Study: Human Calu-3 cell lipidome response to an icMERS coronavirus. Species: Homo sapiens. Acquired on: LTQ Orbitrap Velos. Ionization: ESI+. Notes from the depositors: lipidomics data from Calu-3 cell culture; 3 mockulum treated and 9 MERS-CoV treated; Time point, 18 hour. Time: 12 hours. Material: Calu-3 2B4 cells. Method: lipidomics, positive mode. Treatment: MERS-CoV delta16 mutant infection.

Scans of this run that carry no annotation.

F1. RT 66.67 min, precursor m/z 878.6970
183.9894 <100>
604.5929 <26>
737.7723 <5>
818.7017 <24>
819.6953 <20>
860.9389 <5>

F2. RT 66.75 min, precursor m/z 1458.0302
602.6396 <38>
603.6005 <100>
604.6825 <38>
605.6278 <35>
606.5876 <22>
658.7144 <21>
851.4858 <31>
852.6808 <26>
853.5974 <20>
854.3958 <33>
857.6921 <44>
871.4464 <27>
875.5963 <34>
880.6378 <77>
881.5450 <41>
1019.9163 <20>
1177.2823 <22>
1273.2223 <44>
1298.9441 <27>
1439.1654 <23>
1440.0094 <23>
1441.2614 <25>

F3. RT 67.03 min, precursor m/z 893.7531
183.9553 <19>
437.4615 <7>
438.4699 <6>
465.5345 <12>
466.4679 <12>
494.5220 <11>
497.4094 <6>
521.5953 <5>
524.6180 <71>
620.5110 <5>
637.6284 <8>
648.7005 <5>
709.6717 <6>
710.6483 <13>
811.7186 <4>
833.6926 <29>
834.6550 <100>
837.8608 <7>
858.9056 <6>
875.7530 <25>
876.8714 <9>

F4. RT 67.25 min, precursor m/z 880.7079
183.9437 <100>
185.0864 <4>
579.7213 <6>
580.6284 <8>
581.5987 <10>
603.5941 <5>
604.6545 <19>
605.5846 <24>
739.7609 <17>
820.6655 <5>
821.7669 <20>
862.8693 <7>
863.6645 <10>

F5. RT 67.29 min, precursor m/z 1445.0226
574.0320 <26>
590.6118 <36>
603.7826 <30>
779.9100 <24>
841.7126 <36>
842.5322 <25>
853.7654 <35>
862.5619 <34>
867.7098 <46>
868.6155 <35>
871.3892 <29>
876.5416 <24>
879.7245 <51>
880.8254 <28>
914.8496 <39>
1000.9446 <24>
1061.0925 <27>
1163.8790 <25>
1297.3751 <24>
1298.6473 <27>
1309.2819 <41>
1426.3651 <100>

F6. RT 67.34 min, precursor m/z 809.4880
339.9904 <12>
417.4560 <51>
435.4169 <100>
791.3371 <5>
792.4149 <18>

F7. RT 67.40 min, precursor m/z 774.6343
183.9973 <100>
390.2946 <4>
520.5897 <4>
538.6267 <22>
633.6895 <7>
731.6692 <5>
756.8242 <8>

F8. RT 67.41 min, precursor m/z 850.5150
146.9814 <30>
184.0729 <100>
645.6152 <17>
667.5990 <14>
791.5906 <37>

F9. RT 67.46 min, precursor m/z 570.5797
410.9462 <9>
430.2856 <5>
481.5448 <4>
507.5485 <7>
511.4543 <8>
512.4210 <6>
513.5256 <5>
526.6193 <5>
535.5969 <4>
539.5346 <5>
543.6707 <4>
552.6049 <38>
553.5289 <100>
554.2551 <6>
561.9930 <12>

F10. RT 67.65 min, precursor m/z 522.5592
504.5471 <100>

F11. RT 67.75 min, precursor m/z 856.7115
183.9972 <100>
715.7993 <7>
838.9494 <5>

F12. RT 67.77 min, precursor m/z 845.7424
184.0029 <100>
184.9530 <7>
660.7964 <5>
704.8399 <11>
785.8868 <4>
827.8788 <18>

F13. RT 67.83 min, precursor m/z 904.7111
183.9702 <100>
367.2589 <11>
520.4187 <6>
581.5834 <7>
603.5707 <10>
605.6366 <23>
629.5927 <7>
647.6293 <6>
648.7205 <15>
649.6724 <6>
721.7869 <5>
830.7264 <5>
844.0659 <23>
844.7448 <85>
845.6932 <98>
846.7704 <4>
886.0253 <12>
886.9646 <23>
887.7963 <27>

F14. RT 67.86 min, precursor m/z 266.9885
81.0504 <6>
109.1158 <8>
111.1357 <7>
120.9975 <13>
123.0632 <26>
169.0669 <43>
181.2188 <5>
193.2266 <12>
203.1071 <15>
207.1290 <9>
208.1399 <9>
209.2299 <17>
211.2047 <7>
213.1913 <6>
221.1571 <11>
225.2753 <14>
231.2762 <14>
239.2486 <7>
248.2615 <21>
249.2318 <100>
250.1946 <15>
251.1924 <7>

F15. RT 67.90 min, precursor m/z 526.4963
268.2998 <1>
269.3031 <1>
297.3344 <1>
507.5693 <1>
526.4978 <100>

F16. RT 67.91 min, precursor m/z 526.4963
525.9105 <30>
526.6185 <100>

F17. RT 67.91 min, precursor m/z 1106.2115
296.3314 <9>
297.3347 <6>
552.6086 <61>
553.6111 <100>
554.6141 <45>
555.6158 <6>

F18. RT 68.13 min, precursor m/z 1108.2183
296.3308 <4>
297.3341 <6>
552.6077 <18>
553.6106 <68>
554.6135 <100>
555.6158 <67>
556.6191 <16>

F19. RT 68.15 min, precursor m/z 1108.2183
552.7717 <27>
553.7613 <86>
554.7262 <100>
555.7090 <44>
556.7011 <6>

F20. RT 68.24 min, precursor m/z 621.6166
127.0191 <14>
141.1424 <19>
155.0786 <26>
169.1370 <29>
183.1067 <27>
197.1625 <29>
211.2654 <22>
239.2794 <42>
253.1912 <16>
297.2750 <42>
351.3957 <16>
365.4349 <69>
379.4313 <27>
435.5200 <31>
561.6276 <16>
565.1595 <13>
579.7571 <20>
585.8758 <21>
592.7914 <16>
602.9205 <34>
603.7321 <100>
604.7825 <48>

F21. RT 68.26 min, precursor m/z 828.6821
184.0255 <100>
392.3932 <5>
687.7941 <5>
769.7726 <7>
810.9401 <7>

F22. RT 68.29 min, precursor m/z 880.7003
183.9431 <59>
579.4936 <37>
581.5129 <11>
605.5795 <70>
739.6929 <5>
819.7593 <10>
820.6835 <100>
821.6729 <62>
837.7932 <9>
862.8795 <9>
863.7485 <15>

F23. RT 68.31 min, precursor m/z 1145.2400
490.2759 <8>
508.3239 <5>
516.4992 <6>
518.4966 <8>
532.5431 <27>
552.8312 <49>
553.8087 <59>
555.2040 <6>
559.5822 <7>
586.5352 <6>
592.8130 <100>
593.7463 <93>
637.7586 <7>
798.8539 <6>
841.6872 <6>
851.9368 <8>
1068.2128 <6>
1085.2607 <14>
1087.0890 <7>
1091.3118 <6>
1109.3690 <8>
1127.1626 <40>

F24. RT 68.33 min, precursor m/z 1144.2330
504.5480 <5>
552.6000 <30>
585.6641 <5>
592.7516 <100>
891.6907 <4>
892.6915 <5>
1018.1364 <4>
1070.0813 <6>
1126.2908 <18>
1127.1243 <7>

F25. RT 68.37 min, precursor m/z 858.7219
183.9563 <54>
184.9589 <11>
185.9469 <4>
717.7003 <100>
840.8694 <5>

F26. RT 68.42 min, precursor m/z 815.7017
184.0078 <100>
392.2823 <8>
476.5341 <9>
477.4333 <13>
797.8012 <35>

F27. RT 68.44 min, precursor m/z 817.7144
183.9801 <100>
185.0919 <9>
495.4699 <9>
496.5485 <13>
676.7667 <16>
799.8710 <16>
800.8326 <15>

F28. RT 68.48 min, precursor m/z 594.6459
239.2629 <6>
267.3216 <8>
282.3372 <12>
295.2584 <7>
300.2951 <36>
309.3186 <9>
310.3440 <10>
311.3187 <5>
328.3946 <14>
338.3569 <14>
342.6783 <6>
356.4235 <8>
524.6536 <7>
534.6426 <8>
535.6295 <8>
536.7828 <10>
552.7083 <5>
564.7557 <5>
576.6599 <66>
577.6202 <100>
578.3124 <5>
586.0309 <12>

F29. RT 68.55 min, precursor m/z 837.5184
339.9778 <14>
445.4816 <58>
463.4903 <100>
778.6848 <23>
820.2654 <19>

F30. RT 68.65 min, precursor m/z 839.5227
340.0031 <7>
342.0698 <7>
445.5465 <19>
446.5440 <9>
447.5309 <16>
463.5471 <28>
465.5631 <38>
762.6836 <11>
779.6612 <50>
780.7455 <100>
792.6794 <17>
820.8320 <5>
821.9216 <19>
822.7177 <11>

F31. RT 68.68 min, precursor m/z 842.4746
183.9906 <31>
269.1931 <5>
287.2406 <10>
313.2700 <8>
392.3273 <16>
420.3616 <9>
451.4579 <7>
495.5879 <28>
521.5400 <98>
523.6080 <4>
543.4932 <10>
569.5125 <19>
571.5371 <11>
575.6586 <8>
597.5853 <24>
625.5811 <24>
782.6530 <7>
807.7793 <6>
823.9188 <9>
824.9822 <18>
825.7944 <100>

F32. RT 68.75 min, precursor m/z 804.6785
183.9664 <100>
184.9883 <5>
533.4850 <9>
547.6088 <6>
549.5297 <7>
605.5797 <19>
663.6355 <5>
745.3992 <5>
786.8721 <11>
787.7541 <6>

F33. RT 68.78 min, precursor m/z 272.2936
212.1694 <9>
213.1315 <7>
215.0432 <8>
230.1896 <5>
245.1250 <5>
254.2302 <100>
255.1488 <62>

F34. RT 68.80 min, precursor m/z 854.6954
183.9621 <85>
504.4056 <7>
509.4709 <36>
595.5869 <6>
607.4977 <10>
609.6103 <6>
794.7350 <20>
795.6406 <100>
796.6500 <7>
835.9053 <5>
836.8712 <10>
837.7184 <14>

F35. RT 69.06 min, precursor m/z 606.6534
284.2831 <29>
300.2865 <67>
338.3639 <6>
340.3394 <27>
356.3739 <100>
396.4141 <6>
495.3381 <4>
548.5153 <5>
551.3392 <42>
588.5898 <42>
589.6457 <37>

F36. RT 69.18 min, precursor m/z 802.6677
183.9845 <100>
566.6988 <14>
661.6500 <9>
783.9283 <10>
784.8516 <12>
785.8704 <4>

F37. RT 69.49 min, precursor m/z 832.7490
184.0145 <72>
184.9720 <17>
509.6005 <10>
521.5365 <9>
523.5454 <62>
533.5024 <41>
535.5215 <41>
537.5220 <8>
547.5268 <41>
549.5487 <24>
559.5436 <63>
561.5478 <100>
563.5706 <24>
573.6527 <19>
575.5732 <60>
577.5914 <43>
587.5718 <38>
589.6275 <16>
603.6223 <13>
797.8093 <21>
814.9608 <13>
815.8031 <96>

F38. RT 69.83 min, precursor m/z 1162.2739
581.1323 <100>
581.8605 <100>
582.6150 <60>

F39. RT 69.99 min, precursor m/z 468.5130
338.3976 <81>
339.3604 <34>
340.3974 <33>
356.3880 <96>
424.5199 <7>
468.5168 <100>

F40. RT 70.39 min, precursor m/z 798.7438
496.5659 <9>
497.5558 <8>
523.5974 <34>
524.5969 <100>
525.5510 <89>
551.6167 <16>
552.6044 <54>
553.5793 <57>

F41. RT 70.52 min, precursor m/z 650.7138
295.3085 <4>
300.3266 <14>
356.4173 <13>
632.1211 <5>
632.9023 <22>
633.7321 <100>

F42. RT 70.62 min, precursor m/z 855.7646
184.0731 <100>
185.0764 <11>
551.4922 <9>
572.4726 <12>
573.4763 <11>
575.5015 <5>
576.5100 <9>
577.5141 <11>
579.5237 <6>
598.4882 <17>
599.4967 <11>
600.5029 <5>
601.5045 <10>

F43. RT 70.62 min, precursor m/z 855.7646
183.9845 <4>
240.2410 <6>
311.2496 <6>
509.5038 <77>
510.5441 <100>
571.6130 <13>
572.5328 <34>
573.5369 <15>
574.5818 <7>
575.5747 <6>
596.5817 <7>
597.5336 <34>
598.5338 <86>
599.5374 <33>
600.6024 <25>
601.6042 <14>
609.5331 <8>
610.5455 <16>
626.6555 <7>
627.6641 <5>
837.8696 <11>
838.7795 <65>

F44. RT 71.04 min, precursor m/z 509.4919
99.0946 <14>
111.0259 <9>
112.9786 <13>
123.1355 <8>
127.0980 <21>
141.0984 <21>
151.1515 <6>
155.1304 <33>
169.2047 <15>
211.1808 <13>
225.1562 <47>
229.2289 <12>
253.1871 <8>
269.1619 <30>
279.8014 <7>
281.1758 <100>
297.2934 <6>
449.4303 <9>
450.4659 <11>
451.2673 <44>
491.2470 <85>
492.4310 <29>

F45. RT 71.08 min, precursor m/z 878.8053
577.6699 <34>
578.6180 <100>
579.5753 <100>
603.6376 <12>
604.5999 <41>
605.5995 <47>
860.9617 <4>
861.8506 <28>

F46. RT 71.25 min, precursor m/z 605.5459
93.0694 <1>
95.0851 <11>
96.0884 <2>
97.1008 <6>
107.0854 <1>
109.1009 <8>
111.1166 <4>
121.1010 <5>
122.1041 <1>
123.1167 <4>
135.1167 <5>
136.1200 <2>
137.1323 <2>
149.1323 <3>
163.1481 <1>
165.1635 <2>
247.2419 <3>
248.2450 <2>
265.2523 <10>
266.2555 <5>
267.2690 <2>
605.5454 <100>

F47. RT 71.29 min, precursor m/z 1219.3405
608.8500 <41>
609.8301 <100>
610.7617 <84>
611.7332 <24>

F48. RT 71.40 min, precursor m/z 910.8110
311.2739 <4>
563.6167 <31>
564.6033 <100>
565.5920 <94>
610.6559 <13>
611.6299 <14>
625.6443 <6>
626.5727 <14>
627.5943 <14>
651.6075 <10>
652.6205 <27>
653.6118 <35>
892.9885 <6>
893.8673 <91>

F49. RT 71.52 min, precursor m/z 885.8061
537.5842 <26>
538.5701 <37>
579.5983 <4>
601.5674 <13>
603.5704 <5>
611.5741 <7>
612.5789 <20>
626.5781 <8>
628.5958 <5>
629.5963 <8>
867.9180 <13>
868.8151 <100>

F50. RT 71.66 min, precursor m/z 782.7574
115.0482 <4>
146.9814 <17>
159.0154 <5>
184.0729 <100>
197.8440 <5>
204.7793 <5>
207.2525 <4>
214.9026 <5>
316.2707 <6>
426.8349 <5>
577.5169 <8>
599.4972 <12>
670.5474 <5>
690.7123 <6>
715.4842 <6>
723.4940 <6>
727.7651 <5>

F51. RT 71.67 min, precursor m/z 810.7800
125.0012 <4>
170.0791 <5>
184.0730 <100>
264.2687 <6>
275.8918 <4>
286.8326 <4>
351.1244 <6>
537.4884 <15>
570.2979 <5>
625.0859 <4>
754.8597 <5>

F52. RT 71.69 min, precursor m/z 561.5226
121.1119 <9>
123.0198 <11>
125.0875 <8>
135.0471 <15>
137.0274 <13>
149.0885 <12>
151.1184 <9>
163.0941 <12>
165.1333 <7>
177.1454 <9>
179.1754 <7>
191.1856 <11>
205.1766 <7>
219.2590 <6>
237.2217 <7>
261.2271 <7>
279.2790 <11>
289.2903 <48>
295.3575 <13>
305.2970 <8>
307.3077 <100>
543.6354 <72>

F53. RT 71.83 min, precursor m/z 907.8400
577.6587 <7>
578.6309 <22>
579.6260 <33>
580.6245 <20>
603.6429 <4>
604.6528 <23>
605.6506 <55>
606.6418 <87>
607.6505 <100>
608.6639 <72>
632.6638 <13>
633.6624 <24>
634.6712 <20>
889.9889 <7>
890.9162 <37>

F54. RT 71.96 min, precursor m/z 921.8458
311.2816 <9>
577.6609 <26>
579.6716 <23>
583.5270 <9>
589.6562 <16>
591.6199 <12>
592.6196 <38>
593.6196 <27>
605.6784 <28>
620.7526 <9>
621.6988 <17>
622.7267 <12>
633.7014 <8>
639.6647 <23>
650.6725 <8>
653.7797 <8>
809.7877 <10>
861.8848 <10>
863.7748 <9>
865.8195 <100>
903.9335 <26>
904.9631 <15>

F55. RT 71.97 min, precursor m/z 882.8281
95.0849 <4>
184.0729 <100>
313.2523 <4>
579.5239 <7>
580.5298 <11>
581.5363 <8>
582.5416 <8>
583.5439 <4>
607.5580 <6>
608.5557 <10>
609.5600 <7>

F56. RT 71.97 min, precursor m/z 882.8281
184.0165 <4>
551.6382 <8>
552.6162 <11>
553.6163 <6>
577.6254 <10>
578.6259 <24>
579.6369 <70>
580.6320 <100>
581.6321 <95>
582.6237 <61>
583.6357 <35>
599.6150 <58>
601.5909 <31>
605.6613 <10>
606.6638 <17>
607.6698 <51>
608.6446 <69>
609.6636 <50>
626.6729 <4>
627.6179 <50>
865.8948 <22>

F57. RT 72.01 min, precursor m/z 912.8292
107.9964 <37>
109.1009 <55>
116.1124 <39>
189.0004 <52>
260.2480 <48>
281.2658 <45>
287.6889 <38>
535.9538 <44>
549.1743 <38>
565.5957 <45>
577.3235 <41>
607.5468 <100>
627.5168 <82>
629.5443 <71>
657.2181 <50>

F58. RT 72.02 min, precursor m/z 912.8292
563.6393 <34>
565.6705 <17>
566.6677 <50>
567.6569 <42>
613.6582 <14>
626.6445 <6>
627.6354 <12>
628.6927 <7>
629.6827 <8>
639.7632 <8>
653.6885 <8>
654.7487 <9>
655.6957 <13>
895.8839 <100>

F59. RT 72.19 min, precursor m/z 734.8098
183.9994 <10>
717.0208 <17>
717.8489 <100>

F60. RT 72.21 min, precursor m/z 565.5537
113.1126 <14>
123.0706 <18>
127.1041 <16>
137.1452 <13>
141.0746 <27>
151.0826 <14>
155.0873 <31>
169.1102 <29>
183.1264 <20>
197.2431 <12>
225.1270 <32>
239.2285 <25>
263.2686 <21>
281.3140 <99>
282.3026 <17>
289.3514 <14>
307.3476 <38>
308.3539 <65>
309.3278 <100>
507.4734 <12>
547.5740 <52>
548.5420 <50>

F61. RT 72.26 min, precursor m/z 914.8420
565.5851 <9>
566.5964 <26>
567.5790 <23>
612.5723 <8>
613.5657 <8>
640.6008 <4>
641.6786 <7>
897.7671 <100>

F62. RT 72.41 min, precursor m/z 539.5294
99.1157 <5>
166.8897 <4>
240.2395 <5>
241.2442 <4>
247.9495 <4>
259.8381 <4>
300.3257 <61>
301.3293 <66>
339.3828 <8>
539.5325 <100>

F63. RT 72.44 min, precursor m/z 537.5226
113.0628 <4>
122.9869 <13>
127.0615 <13>
141.0629 <16>
155.1382 <20>
169.0668 <22>
183.2092 <12>
225.2305 <36>
239.2980 <8>
253.2980 <8>
269.1832 <8>
281.1752 <100>
297.2199 <42>
309.3818 <8>
519.6732 <14>
